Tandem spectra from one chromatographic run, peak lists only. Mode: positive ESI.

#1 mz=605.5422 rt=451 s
211.2588[12];255.2037[13];281.1736[14];303.2628[17];
316.3577[18];375.4602[15];443.1122[15];475.3018[29];
500.1323[14];507.3307[18];519.9557[27];533.2443[16];
540.2704[20];543.2886[14];545.6298[54];547.4183[39];
561.5513[45];562.1694[18];567.0693[19];569.7673[16];
570.5361[15];573.5944[12];574.3098[20];583.6835[30];
587.3316[100];588.2193[83];588.9540[18];592.5720[19]

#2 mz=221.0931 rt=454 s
105.1166[35];123.0226[10];124.0549[3];125.0349[5];
143.0140[15];151.1497[5];161.0940[6];163.1110[21];
165.1011[11];175.1682[11];175.9046[2];179.1189[3];
180.0611[15];191.9920[4];193.1592[18];203.1641[100];
203.8349[4]

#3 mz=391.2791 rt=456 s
71.0401[9];113.1236[30];148.9645[93];166.9192[21];
261.0186[28];279.0526[100];373.1509[9];374.2025[3]

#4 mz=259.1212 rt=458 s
107.1315[5];108.0001[5];111.1043[8];121.0564[5];
129.0760[48];135.0800[6];147.1260[80];161.1877[11];
167.1557[5];185.1516[12];197.0875[5];198.0487[5];
198.9531[41];200.0220[4];201.1761[6];202.9868[50];
211.2129[5];213.1277[15];215.1168[18];217.0248[10];
217.9433[13];227.2185[30];231.2217[11];231.9824[14];
241.2023[100];242.1832[45];242.8595[7];259.1193[39]

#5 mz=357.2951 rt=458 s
105.0321[5];115.0375[21];185.0090[2];203.0189[3];
209.9098[2];227.9222[14];237.9174[4];263.0770[3];
267.9640[31];278.9410[3];287.0018[7];297.1334[5];
298.8428[4];315.1440[6];316.8538[100];317.8570[4];
326.8491[23];341.0112[3];343.0781[3];357.2935[2]

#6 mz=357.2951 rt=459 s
113.1053[8];114.9677[27];133.0168[20];227.2073[16];
245.1012[100];297.0632[22];298.0324[2];311.1324[2];
312.9292[4];316.1565[8];317.0763[3];339.1207[27];
340.3440[22];341.1209[19]

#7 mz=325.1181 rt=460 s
91.0532[3];100.1108[9];105.0322[100];180.1716[4];
208.1665[47];223.9747[4];226.1767[45];233.1613[5];
264.9855[3];265.0016[3];265.9849[11];278.8101[6];
288.8053[3];308.2542[24];325.1193[10]

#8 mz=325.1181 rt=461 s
105.0557[100];205.0789[6];208.1087[18];210.9819[3];
226.1469[9];237.2610[3];251.1447[2];265.0820[11];
265.9613[3];267.1277[4];269.1584[3];279.1513[5];
283.2784[2];283.9910[5];289.2358[5];293.2261[6];
297.2199[2];298.8998[5];307.1922[38];308.2772[93]

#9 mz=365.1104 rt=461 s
111.1152[2];150.0083[2];185.0398[5];203.0495[9];
224.9754[7];227.9235[3];262.2102[3];267.9673[3];
307.2642[3];347.0997[4];361.8646[2];365.1086[100]

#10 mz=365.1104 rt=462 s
99.0542[4];125.0123[6];175.0822[4];185.0408[7];
187.1046[4];231.0877[7];235.0869[5];255.2285[4];
261.9786[4];277.0471[4];279.2729[7];280.1249[4];
280.9395[4];286.1466[4];291.1088[11];295.1993[5];
302.1026[7];302.9446[4];305.0733[18];307.1440[9];
309.0723[4];319.2314[4];321.1458[4];324.1645[11];
329.1457[15];330.3048[10];347.1226[100];348.1989[15]

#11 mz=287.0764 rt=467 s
177.1455[100];213.1778[3];217.2348[3];226.0691[3];
227.1711[14];229.1583[2];241.1475[3];255.1995[7];
269.2177[30];270.0322[7];278.2335[3]

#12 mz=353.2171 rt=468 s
162.0761[88];244.0945[24];293.2083[3];307.1477[2];
322.1758[5];335.1753[100];336.1782[4]

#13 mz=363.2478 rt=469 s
99.0583[36];148.9420[21];209.1005[2];233.1263[2];
247.0006[100];265.1685[22];303.0858[8];304.1420[3];
305.1097[4];317.1936[3];318.8996[3];321.1310[3];
327.2523[3];331.1174[2];335.0516[4];345.1014[26];
346.2059[10]

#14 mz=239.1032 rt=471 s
105.0931[16];125.1068[3];133.0572[15];139.1255[2];
151.0968[2];161.0026[100];163.1516[2];177.1076[6];
179.1729[3];183.1317[5];193.2312[6];195.2309[3];
197.0588[2];203.1843[9];211.2295[6];221.1811[68]

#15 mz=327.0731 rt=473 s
105.9239[3];175.0456[12];213.1184[2];221.1701[2];
249.1791[3];250.9543[100];253.1659[6];255.1831[2];
267.0746[8];268.2537[3];269.1862[5];282.1407[2];
295.1330[2];309.2977[23];310.1791[5]

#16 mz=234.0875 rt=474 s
83.0975[6];123.1323[24];124.0705[7];128.9845[14];
133.1147[14];138.0949[11];154.1877[9];162.1629[4];
175.1719[31];176.1762[12];178.1056[28];187.9957[11];
191.1268[15];192.2101[5];192.9343[18];206.1938[25];
216.0587[100];217.0533[71];219.1779[6]

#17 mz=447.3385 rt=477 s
99.0432[7];101.0278[5];129.8702[6];133.0602[6];
138.9912[14];140.9896[9];149.0217[25];159.9973[5];
173.8980[6];179.0325[12];261.1992[5];295.9349[6];
315.0248[5];316.8524[18];318.8513[53];328.8468[15];
356.8932[11];358.8930[27];407.7837[100];417.7787[20]

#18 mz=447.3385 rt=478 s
141.1383[100];148.9778[26];167.0441[10];223.0872[7];
289.1340[76];305.0821[10];307.1213[18];317.2929[14];
360.9348[8];363.0459[7];365.1329[18];370.1265[8];
373.1266[12];376.3377[7];384.1797[18];387.0965[16];
389.1703[31];391.0769[22];402.1824[7];403.2010[18];
405.9819[10];412.1756[15];415.3012[10];429.2486[71];
430.1212[33];431.1599[78];432.7653[7];438.3445[7]

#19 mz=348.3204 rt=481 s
136.0055[72];159.0529[5];188.0170[10];213.2071[8];
219.1469[6];224.2034[6];228.1968[17];230.0623[6];
253.0568[7];256.2287[60];258.1803[9];262.8740[13];
274.1457[5];285.0539[8];288.1454[13];289.0631[19];
291.1162[6];302.1932[14];304.1710[7];305.0528[8];
307.0269[9];313.1724[27];320.2272[15];320.8879[6];
330.2168[60];331.1984[100];340.3288[8];344.9102[5]

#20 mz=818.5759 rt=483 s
380.2434[3];421.2704[2];506.2645[4];530.0056[3];
533.2275[4];605.5607[6];615.8701[3];633.5710[100];
634.4606[3];653.2220[6];671.3193[8];677.7886[4];
681.7242[3];711.2810[3];721.0386[5];721.6964[2];
728.4716[4];729.3506[22];731.5359[19];755.1581[4];
765.4515[3];769.2400[3];772.3925[6];783.3142[85];
784.9214[3];792.2173[3];800.5748[9];801.5361[3]

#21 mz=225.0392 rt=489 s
95.0844[10];97.0911[6];100.1107[14];105.0321[50];
147.0428[7];150.1254[6];161.9589[6];166.9556[19];
187.9372[6];196.0670[6];197.0937[8];207.1716[11];
207.9650[6];209.0253[100];211.0052[52]

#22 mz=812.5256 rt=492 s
207.9215[74];408.0435[2];454.3061[2];528.1929[11];
548.5145[4];604.5966[3];605.5826[93];627.6191[73];
628.5372[3];631.6343[2];645.6415[9];714.5891[39];
725.5637[100];727.1169[3];733.2875[3];753.1509[2];
779.6970[3];794.1915[10]

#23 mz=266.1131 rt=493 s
121.0632[1];182.1145[1];188.0681[3];206.0933[6];
221.0929[1];223.9749[14];224.9757[31];234.0880[33];
266.1141[100]

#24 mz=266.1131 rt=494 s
107.8850[2];144.0174[2];145.8722[3];149.0873[2];
150.1728[2];152.0556[5];160.9612[4];161.9982[3];
167.0232[3];180.1725[4];182.1799[19];183.0047[2];
203.0078[2];206.2335[9];208.1382[4];209.9911[6];
221.1271[4];224.1576[6];224.9784[4];230.1399[15];
231.1759[4];234.1180[24];248.1248[100];249.0682[19]

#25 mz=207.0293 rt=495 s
91.0532[3];94.9359[1];129.0688[2];133.0125[1];
149.0935[1];156.0352[1];161.1305[1];164.9274[2];
165.0006[1];165.1105[2];166.8701[1];176.9813[1];
179.0822[1];187.0001[1];189.1257[1];189.1613[2];
190.9978[3];192.0055[1];192.9765[3];207.0294[100]

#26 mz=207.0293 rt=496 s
109.0063[5];121.1131[2];125.1200[3];129.0645[19];
133.1311[9];135.1534[3];138.0721[6];149.1302[23];
151.0861[28];165.0799[12];166.0110[9];171.2224[3];
179.1781[7];189.1419[100];189.9561[10];192.9726[40];
193.8932[3];203.1183[5]

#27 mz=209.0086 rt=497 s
113.1003[5];115.1035[5];130.1747[4];150.0753[2];
151.1712[10];153.1031[28];163.1250[15];166.0917[5];
173.2029[7];191.0888[100];192.0142[5];192.9783[71];
193.8990[9]

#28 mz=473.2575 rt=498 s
227.2103[16];241.0833[31];251.2728[36];285.1665[25];
301.2678[21];312.9997[20];325.2554[13];327.3526[15];
333.2137[18];355.3628[11];360.0190[17];361.3485[17];
369.2216[18];388.0825[73];397.1455[19];412.4813[13];
413.0881[81];415.2892[29];417.2147[31];427.6830[36];
429.0827[45];431.2789[12];445.9836[26];451.0378[27];
454.8126[38];455.4561[100];456.3398[62];465.6570[13]

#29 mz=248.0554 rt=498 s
91.0529[5];99.8833[4];102.0438[3];121.0269[5];
122.8829[3];128.9512[5];149.0574[8];155.0140[5];
156.0168[6];162.9267[4];176.9742[4];177.0058[13];
177.0883[5];178.0915[11];190.0263[23];202.1778[4];
205.0257[7];207.0298[9];209.0074[5];225.0394[100];
230.1116[3]

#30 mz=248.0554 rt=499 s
83.1072[7];107.9691[11];110.0661[3];121.9600[11];
123.0202[7];125.9805[9];151.0806[8];167.1786[10];
178.1510[7];184.9677[3];187.0521[3];189.2212[19];
190.1805[18];191.0996[4];191.9820[20];203.1420[11];
206.0839[10];206.9755[100];217.1474[4];220.0785[16];
225.2466[6];230.0776[52];231.0917[31]

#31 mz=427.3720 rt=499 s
101.0584[63];111.0426[100];128.9521[3];129.0529[40];
136.0602[4];164.9179[4];171.1339[3];318.8536[4];
329.7878[2];370.0874[3];383.0497[3];409.2243[6]

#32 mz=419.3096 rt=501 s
85.1014[12];127.0387[59];148.9933[18];259.1109[3];
267.1347[2];271.1044[3];274.0974[6];275.0985[100];
289.1840[3];293.0833[69];297.0046[2];307.3108[2];
318.9755[4];329.0577[5];334.9161[5];339.1365[3];
359.0310[19];361.9720[3];363.1430[4];377.9070[7];
385.2043[2];387.1196[6];391.2722[2];392.1400[3];
401.3043[49];402.1019[11];403.0461[3];411.0024[4]

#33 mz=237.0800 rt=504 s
105.0322[3];116.9666[89];134.9769[11];152.9872[2];
195.0334[100];219.0775[3];227.9223[5];237.0792[4]

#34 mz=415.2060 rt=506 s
117.1241[2];119.0120[100];127.0604[8];132.9684[7];
243.0926[2];247.0833[6];277.0351[10];279.1046[10];
293.1018[3];295.1289[35];297.1808[3];299.2165[7];
315.1579[4];341.2727[4];343.2819[4];355.1227[3];
357.0939[4];387.7556[2];397.1946[22];398.1103[6]

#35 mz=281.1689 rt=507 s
119.1252[3];135.1023[6];141.0599[4];147.1511[3];
161.1833[4];163.1168[5];169.0211[3];179.1534[5];
203.1890[4];205.0649[3];206.1510[3];207.1741[4];
219.1460[5];221.1409[7];223.0237[3];225.1091[8];
235.2451[7];238.0695[4];239.0793[2];245.2348[16];
249.1211[10];253.3003[4];263.2344[100];264.2258[6]

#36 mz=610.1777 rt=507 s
133.0997[2];147.1148[23];149.0429[10];161.1318[3];
163.0134[13];221.0817[8];222.0819[3];239.0437[8];
239.0916[3];240.0899[2];260.9883[8];281.0473[4];
282.0475[3];285.0063[11];286.0077[9];295.1053[5];
299.0577[6];300.0580[4];355.0651[9];356.0663[13];
392.9855[12];401.9808[3];419.9879[2];422.9950[100];
499.0238[7];525.0784[3];555.0872[31]

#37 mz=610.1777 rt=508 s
282.0736[2];355.0529[26];356.1810[39];372.2025[5];
499.1774[3];551.0767[2];552.5153[2];553.4005[2];
555.1384[100];567.0280[2];578.1985[7];583.9882[2];
589.4249[2];593.2144[8];594.2141[2]

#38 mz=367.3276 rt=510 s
247.1039[2];265.3316[3];283.0534[4];307.0186[12];
308.0100[4];308.9848[79];310.0273[4];321.2643[3];
322.1222[3];323.0618[4];324.0804[2];331.3810[4];
335.2161[24];336.2489[3];340.0080[30];340.9842[2];
349.2782[100];350.3146[19];351.0121[3]

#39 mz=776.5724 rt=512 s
240.1982[2];340.2247[4];434.1783[2];435.0337[2];
467.8666[2];474.4743[2];503.1658[2];507.9995[6];
519.2880[3];532.2389[3];577.6732[2];582.3961[3];
588.4459[5];591.6453[100];612.1792[4];629.1901[4];
647.1982[5];666.7290[2];683.2654[3];690.5291[4];
702.8790[4];716.7286[3];730.6560[2];732.6565[3];
743.3506[3];744.5978[6];758.5245[12];759.5601[11]

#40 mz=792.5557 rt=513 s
277.1868[3];315.0884[3];354.4211[5];534.2954[2];
605.7210[5];606.7137[4];607.6782[100];608.3627[4];
651.4213[3];658.4279[5];675.0005[2];705.5696[28];
707.1823[3];729.1860[4];732.4469[5];747.7201[4];
754.9803[2];757.5421[3];759.1058[4];760.6061[2];
763.3022[2];765.4135[3];770.4943[3];773.8065[2];
774.6436[10];775.6147[5];788.9989[4]

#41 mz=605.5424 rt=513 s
93.0685[7];95.0844[67];97.0373[2];97.0634[3];
97.1000[34];107.0841[8];109.0998[45];111.1154[20];
121.0995[28];123.1152[22];125.1300[3];135.1149[26];
137.1307[10];141.9165[2];149.1303[12];151.1461[6];
153.1255[3];163.1462[4];165.1613[5];167.1427[2];
215.0616[2];246.1670[2];247.2383[10];249.2557[2];
258.2385[2];265.2491[30];267.2640[9];605.5416[100]

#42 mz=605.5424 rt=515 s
151.1747[19];265.2340[100];267.2805[40];281.2903[15];
303.1989[13];321.2469[24];357.0739[12];445.2235[17];
463.5042[20];465.1524[30];506.7137[21];516.3876[13];
518.9617[13];520.1167[26];522.2940[17];531.6024[23];
544.8737[27];546.0151[22];547.0760[25];548.1152[15];
549.3344[16];560.9954[27];562.7566[28];564.7982[22];
570.3736[17];580.1085[12];587.4427[76];588.3646[87]

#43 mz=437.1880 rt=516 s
98.9830[21];100.9874[1];144.9923[1];210.9475[1];
251.9240[1];303.1161[4];303.1494[1];400.4097[1];
437.1871[100]

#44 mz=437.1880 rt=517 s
97.1173[7];210.9176[8];212.9474[9];221.0985[5];
303.2059[5];307.2940[9];320.9161[7];322.9979[67];
324.9009[100];326.6867[24];351.1150[6];371.3952[5];
372.2448[6];374.1066[12];375.2364[9];377.1889[12];
378.3909[8];379.2095[7];392.2845[11];393.0220[8];
394.3468[6];395.8432[5];401.2685[14];406.9341[6];
419.2564[69];420.2638[18];428.2217[8];428.9194[15]

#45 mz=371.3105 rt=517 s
101.0586[9];105.0323[6];111.0427[22];116.9665[13];
129.0529[26];133.0839[3];138.9906[5];147.0630[6];
195.0334[100];196.0365[2];244.9539[3];268.2598[25];
268.9457[7];285.0061[12];310.9921[9];329.0026[9];
353.0396[3];355.0654[13];361.9577[6]

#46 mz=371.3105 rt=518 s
111.1287[3];129.0286[22];147.0542[23];241.1829[34];
258.2804[2];259.1754[100];268.2566[21];271.1102[4];
295.1758[2];311.1633[4];313.2598[2];327.0882[2];
329.0946[15];344.2726[2];353.2246[19];355.0473[75]

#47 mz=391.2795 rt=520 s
71.0920[7];113.1190[26];148.9778[77];166.9800[21];
261.0314[20];279.1409[100];373.1572[4]

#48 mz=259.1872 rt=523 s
129.1044[21];147.0494[100];149.1115[4];150.0704[2];
163.0526[4];171.0776[2];175.2124[6];176.1036[2];
184.2131[2];189.2094[5];199.1623[4];201.0190[2];
203.1613[2];213.1435[3];215.1750[2];229.1535[9];
231.1258[4];238.8638[2];241.1360[68];242.2565[21]

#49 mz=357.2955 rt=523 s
105.0322[9];115.0375[14];185.0094[5];203.0201[5];
227.9219[12];237.9194[2];267.9639[32];276.8121[3];
287.0019[6];297.1337[8];298.8430[4];315.1434[10];
316.8538[100];317.8576[3];324.9816[3];326.8490[21];
339.0098[2];341.0121[6];357.2929[2]

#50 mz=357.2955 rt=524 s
113.0968[9];114.9614[33];132.9802[25];213.1832[3];
227.1006[20];237.0696[3];243.9459[4];245.1386[99];
263.0961[3];268.0159[2];295.1048[3];297.0795[29];
297.9688[5];311.1803[3];312.1232[3];313.1001[8];
314.9257[5];316.0809[11];317.0867[4];322.3101[4];
329.3011[5];330.2927[2];339.1093[32];340.0950[11];
341.0225[100];341.9064[11];348.8249[3]

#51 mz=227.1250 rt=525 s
83.0403[15];99.0774[5];121.1379[4];135.0619[8];
139.0698[4];149.1603[2];152.9093[5];155.0946[30];
163.2016[2];167.0470[6];169.0664[5];176.1818[2];
181.0763[9];185.2047[4];191.0644[73];199.1735[3];
209.0757[100];210.0365[5];210.9985[7]

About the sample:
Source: Homo sapiens
Acquired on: LTQ Orbitrap Velos
Preparation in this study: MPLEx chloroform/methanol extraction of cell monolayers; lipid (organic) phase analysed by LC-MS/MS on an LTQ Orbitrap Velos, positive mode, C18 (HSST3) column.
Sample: treatment: pandemic H1N1 influenza virus (Cal04); material: cultured lung cells, lipid extract; extract: MPLEx chloroform/methanol, organic phase (lipids); strain: Calu-3; method: lipidomics LC-MS/MS, positive mode, C18 column, LTQ Orbitrap Velos; time: 7 h
Project: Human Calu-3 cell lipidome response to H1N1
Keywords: omics, lipidomics, H7N9
